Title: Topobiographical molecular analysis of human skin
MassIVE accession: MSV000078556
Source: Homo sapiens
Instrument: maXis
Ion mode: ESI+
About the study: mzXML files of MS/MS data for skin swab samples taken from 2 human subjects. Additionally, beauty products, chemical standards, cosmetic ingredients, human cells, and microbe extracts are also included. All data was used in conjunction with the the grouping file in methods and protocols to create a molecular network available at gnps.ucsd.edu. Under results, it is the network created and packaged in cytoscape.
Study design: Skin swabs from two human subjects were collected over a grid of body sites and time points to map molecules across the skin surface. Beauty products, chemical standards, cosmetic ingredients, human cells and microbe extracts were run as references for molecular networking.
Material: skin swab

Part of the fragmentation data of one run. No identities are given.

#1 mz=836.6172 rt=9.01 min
Ion m/z	norm. int.
107.9695	436
111.0480	474
115.1119	474
129.9898	436
135.0961	436
199.1661	987
212.2182	455
227.2007	8521
228.2035	1310
229.2063	759
255.2322	1879
283.2701	1215
419.2890	531
641.3811	683
730.1395	474
739.1765	531
813.8526	474
821.6162	474
829.5763	626
830.0803	455
832.5337	474
836.6104	10000

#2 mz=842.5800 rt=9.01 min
Ion m/z	norm. int.
95.0889	3284
171.1328	3571
177.1168	5570
195.1214	3001
199.1297	3571
203.1618	3712
227.1980	4572
228.2012	5000
255.2320	9855
256.2408	3001
283.2608	10000
311.2944	9855
313.1604	3142
519.2908	3001
545.3665	3001
641.3853	5142
695.9841	3712
836.0814	5142
836.5991	3429
838.5958	4572
838.7521	3142
839.5438	5857

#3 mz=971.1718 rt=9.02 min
Ion m/z	norm. int.
133.0870	1807
177.1107	1261
199.1731	2017
200.1776	1302
215.1826	1302
227.2015	8359
228.2035	3110
255.2323	4873
256.2390	2101
283.2625	10000
284.2633	2437
309.2740	1344
311.2961	1975
331.1770	1302
437.2306	1302
887.5491	1387
888.6274	1471
891.1276	1261
932.0820	1471
968.1846	1344
968.6879	1261
971.1668	7061

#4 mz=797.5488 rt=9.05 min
Ion m/z	norm. int.
123.1195	562
128.9491	590
156.0697	590
171.1353	590
227.2028	1152
228.2044	731
255.2412	1770
283.2595	1517
284.2603	618
299.2622	787
309.2771	618
311.2924	1039
488.3241	590
523.4485	646
597.3597	731
613.3417	731
692.4944	618
714.9083	703
715.2325	731
793.5939	815
794.6034	759
797.5393	10000

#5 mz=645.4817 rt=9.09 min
Ion m/z	norm. int.
113.0628	500
122.0632	542
123.1330	479
133.0851	500
161.1199	458
193.0802	458
211.2001	438
227.2012	5146
228.2062	1229
255.2309	2666
256.2332	854
283.2633	3708
311.2952	5522
312.2969	1042
313.2976	458
595.3284	500
636.9512	479
642.5811	458
642.9371	750
643.4746	458
643.9527	583
645.4764	10000

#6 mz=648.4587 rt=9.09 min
Ion m/z	norm. int.
116.0803	767
116.1189	697
129.9922	767
227.1235	871
227.2019	8853
228.2048	2474
255.2315	4390
283.2624	3101
311.2953	9058
312.2972	1289
455.8032	732
488.3340	767
583.4213	801
641.4527	941
644.4018	871
645.4731	7944
645.8882	871
645.9755	10000
646.0936	1150
646.4786	4390
646.6496	732
648.4520	6377

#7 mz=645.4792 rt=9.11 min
Ion m/z	norm. int.
109.1002	876
111.1221	494
121.0986	562
133.0858	876
173.0788	517
177.1075	854
178.1186	517
184.1819	719
227.2007	4292
228.2051	1438
255.2293	2832
256.2337	674
283.2613	809
284.2844	584
285.2607	562
311.2958	7549
312.3009	1887
313.2995	742
497.3644	517
614.4219	539
642.1579	517
645.4739	10000

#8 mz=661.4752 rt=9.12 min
Ion m/z	norm. int.
111.0444	576
111.1199	443
135.1007	510
177.1115	798
227.2000	6499
228.2025	665
229.2058	710
232.9731	466
255.2320	10000
256.2357	1020
257.2388	576
309.2813	488
503.2561	466
551.3464	466
552.3344	887
598.3829	488
637.9874	488
649.0526	488
658.4222	710
658.9211	466
659.4818	1730
661.4714	9424

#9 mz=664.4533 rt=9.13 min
Ion m/z	norm. int.
96.0861	836
124.0812	982
129.0553	764
131.0687	836
177.1115	764
199.1746	764
227.2025	8584
228.2010	1709
255.2331	10000
255.2645	836
256.2358	2981
283.2592	836
284.2707	1237
332.8642	800
611.0845	873
652.9789	873
655.9085	800
661.4708	9673
661.9698	8726
662.4684	7964
662.5504	1018
664.4444	6616

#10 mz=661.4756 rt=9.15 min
Ion m/z	norm. int.
97.0982	1056
199.1657	1056
227.2002	9779
228.2066	2222
237.9641	1166
255.2321	4501
256.2349	1722
256.2756	1222
264.2780	1333
283.2671	1944
285.8130	1111
313.3011	1722
455.9640	1111
492.8560	1111
495.2658	1166
547.2809	1056
658.9152	1056
659.4149	1278
659.4972	777
661.4703	10000

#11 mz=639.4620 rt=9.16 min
Ion m/z	norm. int.
115.0747	323
133.0872	336
137.0628	286
227.2008	4715
228.2025	348
255.2323	4862
256.2354	1442
309.2953	373
310.2835	386
311.2923	386
312.2991	435
505.7569	286
540.3544	299
635.6203	373
636.0857	336
636.3113	423
636.4006	398
636.4924	460
636.6097	323
636.8972	286
637.4689	721
639.4567	10000

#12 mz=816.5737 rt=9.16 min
Ion m/z	norm. int.
89.0576	883
99.0474	919
123.0800	848
133.0893	919
177.1124	813
183.1700	1060
227.2007	6182
228.2023	1484
255.2329	5479
256.2367	1272
283.2657	5405
284.2631	3003
327.2118	813
455.3318	883
482.2520	1096
763.5193	848
808.0390	1096
808.0835	1237
812.4694	848
814.0778	1025
814.5854	1378
816.5668	10000

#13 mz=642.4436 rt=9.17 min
Ion m/z	norm. int.
90.9418	688
95.0831	778
117.0526	719
157.0849	719
194.2005	629
227.2027	8054
228.2045	2575
255.2337	8323
256.2333	1796
299.2695	599
309.8935	629
311.2930	809
386.9583	599
394.6616	688
480.2570	629
492.8605	719
620.0027	749
639.4573	10000
639.8469	629
639.9590	4762
640.4589	4972
642.4385	3113

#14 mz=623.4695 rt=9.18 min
Ion m/z	norm. int.
135.0474	1564
139.1467	1768
175.0957	1632
227.2007	10000
228.2022	3807
229.2072	1768
255.2324	3946
256.2374	2516
283.2615	6189
284.2656	1564
285.1560	1564
311.2962	7479
312.2977	1496
334.7055	1632
350.8338	1496
454.7690	1632
459.7839	1496
619.9211	8640
620.3289	1564
620.9233	5235
621.3394	1836
621.4266	2584

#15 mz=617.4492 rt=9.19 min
Ion m/z	norm. int.
107.9634	312
114.0648	312
133.0865	325
141.0861	298
155.1102	339
184.8921	298
211.2039	406
217.1001	339
227.2016	4580
228.2051	881
255.2314	4580
256.2339	1735
271.2282	298
283.2622	434
311.2940	664
312.3001	298
449.0117	298
485.5742	325
492.0709	339
569.7675	352
615.5416	352
617.4431	10000

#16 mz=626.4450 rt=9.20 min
Ion m/z	norm. int.
173.0787	1094
227.1994	10000
228.2090	981
255.2325	2567
256.2374	1585
283.2627	3471
284.2741	1019
291.8901	792
311.2947	7814
312.2969	2982
486.8016	830
572.8516	830
614.9588	1585
615.4417	906
617.5054	868
622.8921	1887
623.4598	5510
623.8925	830
623.9656	6681
624.2917	792
624.4678	4417
626.4443	9925

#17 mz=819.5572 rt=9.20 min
Ion m/z	norm. int.
89.0626	1068
133.0870	1262
217.1001	874
227.2005	4951
228.2062	1068
255.2307	7573
256.2354	1230
283.2620	10000
284.2688	2103
311.2941	1392
569.4117	906
738.9768	1165
778.0021	1198
808.5459	1650
815.0875	1100
815.5745	1521
816.5721	5112
816.9755	1133
817.0682	7217
817.4019	1423
817.5728	2944
819.5477	5630

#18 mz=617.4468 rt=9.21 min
Ion m/z	norm. int.
95.0522	827
95.0860	865
177.1143	1390
199.1698	1165
219.1086	865
227.2010	7520
228.2020	2030
247.2009	1241
255.2317	7295
256.2350	1128
260.9405	789
283.2652	1842
284.2707	1241
311.2874	827
312.2947	1090
313.1994	827
409.3546	940
439.8331	827
609.4316	865
613.7123	827
614.5371	940
617.4427	10000

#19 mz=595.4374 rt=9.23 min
Ion m/z	norm. int.
111.0424	795
123.1175	1556
137.0605	894
174.0085	662
212.2061	828
227.2006	8711
228.2058	2417
229.2029	795
255.2322	5962
256.2322	1060
260.9340	662
264.1909	795
269.2430	695
303.1445	729
311.3078	662
312.3327	795
370.7949	795
495.8311	695
586.9157	994
587.4122	695
593.8688	1027
595.4289	10000

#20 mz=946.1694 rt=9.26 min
Ion m/z	norm. int.
118.0939	540
133.0833	1007
155.0905	614
199.1658	540
227.2001	10000
227.2763	516
228.2047	2162
256.2338	836
283.2762	639
359.2808	712
397.2452	540
419.2405	565
463.2657	590
555.8541	614
663.4255	1155
777.9939	909
786.4996	639
791.9900	540
822.0013	540
828.0374	737
892.5203	688
946.1627	2310

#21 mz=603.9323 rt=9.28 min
Ion m/z	norm. int.
109.0983	2142
113.0584	786
131.0709	750
167.9178	750
183.1739	822
184.1789	750
227.1988	3286
228.2066	1214
255.2283	2607
283.2595	3000
311.2913	3535
312.2990	1322
314.7737	857
415.2560	786
600.4116	786
600.9189	1214
601.4428	7393
601.6649	822
601.9573	6680
602.0209	964
602.4086	1036
603.9274	10000

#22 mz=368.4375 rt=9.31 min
Ion m/z	norm. int.
165.9296	5936
366.1407	10000
366.3400	6249

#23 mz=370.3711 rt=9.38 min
Ion m/z	norm. int.
105.0663	762
193.0995	762
205.1961	1067
265.8579	610
268.2654	610
284.8198	457
309.2921	671
367.1709	762
368.3424	549
368.4252	10000
370.3680	8477

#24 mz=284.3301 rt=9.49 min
Ion m/z	norm. int.
129.0710	549
233.8988	491
240.2634	578
245.8893	636
261.8978	1098
268.2550	665
284.3315	10000

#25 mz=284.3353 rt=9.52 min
Ion m/z	norm. int.
107.9636	490
139.1495	536
243.8878	1166
259.8981	536
261.8967	652
267.1402	536
282.2770	513
284.3315	10000

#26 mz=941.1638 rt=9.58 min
Ion m/z	norm. int.
95.0851	838
133.0849	1509
135.0707	754
171.1408	1118
177.1155	978
227.2001	10000
228.2045	2067
255.2308	3127
256.2300	754
283.2636	3296
284.2595	1312
285.2672	838
311.2930	3521
312.2939	1956
313.2907	1006
327.2838	866
768.0417	838
860.0803	810
937.1781	810
938.6501	1425
939.1052	866
939.1515	1453

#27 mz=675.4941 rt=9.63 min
Ion m/z	norm. int.
99.0395	464
133.0867	422
158.9644	401
175.0959	401
177.0851	507
227.2013	2258
228.2048	1414
255.2333	3227
256.2336	443
283.2635	2363
284.2640	570
353.3299	401
418.2679	401
560.3392	422
564.8852	401
621.7367	443
647.0739	422
666.9889	401
668.9569	422
671.5150	422
672.5302	359
675.4846	10000

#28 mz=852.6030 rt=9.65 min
Ion m/z	norm. int.
95.0870	825
119.0442	825
133.0854	2330
199.1651	968
227.2019	10000
228.2029	2258
229.1954	896
255.2336	5952
283.2619	3655
284.2651	968
311.2952	4121
323.2928	860
652.2883	896
798.1729	860
844.5720	1255
849.0244	968
849.2181	896
849.5827	1147
850.0568	1255
850.1338	1111
850.5934	1003
852.5970	7241

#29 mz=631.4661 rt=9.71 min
Ion m/z	norm. int.
111.0444	667
125.0531	609
129.0599	609
146.9117	638
167.1459	782
227.2010	3159
228.2041	840
255.2301	2898
256.2332	812
283.2638	5303
284.2672	1478
299.2592	609
309.2799	812
311.2936	1913
447.8789	609
451.2090	638
559.3841	696
613.5099	638
623.4543	609
628.4583	609
629.4679	812
631.4589	10000

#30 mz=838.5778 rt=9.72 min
Ion m/z	norm. int.
117.0977	1190
155.1448	1041
199.1699	1301
227.0154	855
227.2007	10000
228.2053	1970
255.2317	1338
271.2352	818
284.2682	855
287.1456	1152
311.2932	1338
443.6687	930
785.8578	855
807.0269	930
827.0827	1152
835.5870	5464
836.0409	4053
836.0914	4275
836.3989	1003
836.5952	3271
837.0773	2007
838.5674	4536

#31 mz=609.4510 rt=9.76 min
Ion m/z	norm. int.
151.0419	920
203.0544	1149
218.1062	1073
221.0849	1111
227.1981	4407
228.2033	1302
239.0937	2107
255.2319	2031
256.2345	1226
281.2911	881
282.2833	881
283.2639	10000
284.2639	2413
285.0108	1954
287.0113	1342
299.0614	1648
300.0649	1417
311.2969	1456
326.9676	881
355.0713	2683
356.0696	1532
609.4478	9121

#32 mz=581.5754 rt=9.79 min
Ion m/z	norm. int.
120.1051	808
130.1577	808
222.2183	851
227.2031	681
228.9457	936
243.9424	808
255.2312	10000
256.2401	2509
283.2576	1787
355.1970	596
369.7919	766
578.5515	851
579.5693	681
581.5680	7532

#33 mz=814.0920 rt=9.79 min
Ion m/z	norm. int.
109.0963	1573
111.0445	667
137.0558	560
227.2015	10000
228.2022	1333
233.1887	560
255.2281	1254
256.2379	1200
311.2968	1813
312.2911	853
340.3271	560
663.4237	640
759.8267	640
810.1365	640
810.9459	587
811.0542	2267
811.3876	720
811.5479	2959
812.0490	880
812.1976	667
812.4285	933
812.5753	1040

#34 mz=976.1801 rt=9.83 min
Ion m/z	norm. int.
125.0598	912
133.0868	952
155.1449	952
171.1398	2142
177.1158	1389
199.1706	1904
227.1983	10000
228.2042	2341
238.1575	1031
283.2629	2778
286.2755	873
327.2098	833
548.3514	952
620.4485	833
812.4696	873
873.9083	873
900.8009	912
906.6102	912
941.8949	992
974.1221	1469
974.5828	992
976.1732	3215

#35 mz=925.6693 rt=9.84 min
Ion m/z	norm. int.
115.0436	871
139.1163	975
227.2039	2125
228.2017	1080
232.9245	1115
247.9389	975
255.2333	906
256.2374	1567
256.9603	906
283.2629	1219
312.2975	1255
319.9294	1011
532.8737	906
565.9621	1708
677.9732	906
789.9877	871
840.2554	1080
921.7177	1638
922.0085	5054
922.6031	1255
923.0073	3416
925.6569	10000

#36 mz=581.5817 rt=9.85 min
Ion m/z	norm. int.
137.1349	1198
184.8893	1302
227.2058	990
255.2317	10000
256.2368	2917
257.2437	1406
283.2654	1354
307.3368	990
312.8156	1094
378.8739	990
413.9066	1042
442.8817	1042
463.3850	1042
578.5873	1511

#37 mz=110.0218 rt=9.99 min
Ion m/z	norm. int.
90.0102	1692
96.9591	2769
98.0132	2000
99.0130	10000
100.0112	3384
101.0118	1461
110.0211	2847

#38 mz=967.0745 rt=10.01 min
Ion m/z	norm. int.
166.9786	778
211.1418	889
290.8017	815
300.1122	778
319.9301	778
321.9246	778
364.8118	815
432.9668	1074
509.7162	852
513.7098	815
543.9736	1037
545.9475	1333
546.9406	778
677.9808	2000
789.9863	1555
840.8941	815
855.6830	815
886.6831	852
898.7178	778
922.0093	10000
923.0081	2629
923.8583	1074

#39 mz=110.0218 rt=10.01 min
Ion m/z	norm. int.
90.0081	4807
91.0095	1538
97.9915	1410
99.0144	10000
100.0132	1346
101.0128	1666
108.0189	2756
